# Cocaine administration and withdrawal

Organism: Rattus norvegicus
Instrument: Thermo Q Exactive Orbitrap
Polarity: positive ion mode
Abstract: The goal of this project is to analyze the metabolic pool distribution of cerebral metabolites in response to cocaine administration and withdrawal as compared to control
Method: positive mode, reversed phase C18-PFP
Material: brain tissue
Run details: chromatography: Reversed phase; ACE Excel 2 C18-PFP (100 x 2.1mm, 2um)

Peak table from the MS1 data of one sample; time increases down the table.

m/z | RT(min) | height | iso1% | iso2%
559.5 | 2.99 | 3.0e4 | - | -
830.6 | 2.99 | 2.5e4 | - | -
787.4 | 3.00 | 3.8e4 | - | -
333.2 | 3.00 | 2.8e4 | - | -
728.8 | 3.01 | 8.0e4 | - | -
684.7 | 3.01 | 5.2e4 | - | -
725.4 | 3.01 | 3.7e4 | - | -
730.6 | 3.01 | 3.7e4 | - | -
634.1 | 3.01 | 3.1e4 | - | -
628.6 | 3.01 | 2.4e4 | - | -
626.8 | 3.01 | 2.3e4 | - | -
678.7 | 3.01 | 1.0e5 | - | -
346.2 | 3.01 | 6.6e4 | - | -
347.2 | 3.01 | 5.1e4 | - | -
762.7 | 3.01 | 4.4e4 | - | -
898.0 | 3.01 | 4.4e4 | - | -
225.2 | 3.01 | 3.7e4 | - | -
348.2 | 3.01 | 3.3e4 | - | -
782.0 | 3.01 | 3.1e4 | - | -
973.2 | 3.01 | 3.1e4 | - | -
625.9 | 3.01 | 2.9e4 | - | -
695.0 | 3.01 | 2.7e4 | - | -
907.4 | 3.01 | 2.6e4 | - | -
923.5 | 3.01 | 2.6e4 | - | -
789.0 | 3.01 | 2.5e4 | - | -
569.2 | 3.01 | 2.5e4 | - | -
349.2 | 3.01 | 2.4e4 | - | -
803.8 | 3.01 | 2.3e4 | - | -
753.7 | 3.02 | 9.8e4 | - | -
760.3 | 3.02 | 4.9e4 | - | -
792.9 | 3.02 | 4.6e4 | - | -
897.1 | 3.02 | 3.9e4 | - | -
756.3 | 3.02 | 3.3e4 | - | -
628.2 | 3.02 | 2.6e4 | - | -
613.3 | 3.02 | 2.6e4 | - | -
571.1 | 3.02 | 2.6e4 | - | -
274.1 | 3.02 | 2.5e4 | - | -
211.2 | 3.03 | 7.0e4 | - | -
740.1 | 3.03 | 6.8e4 | - | -
834.0 | 3.03 | 4.6e4 | - | -
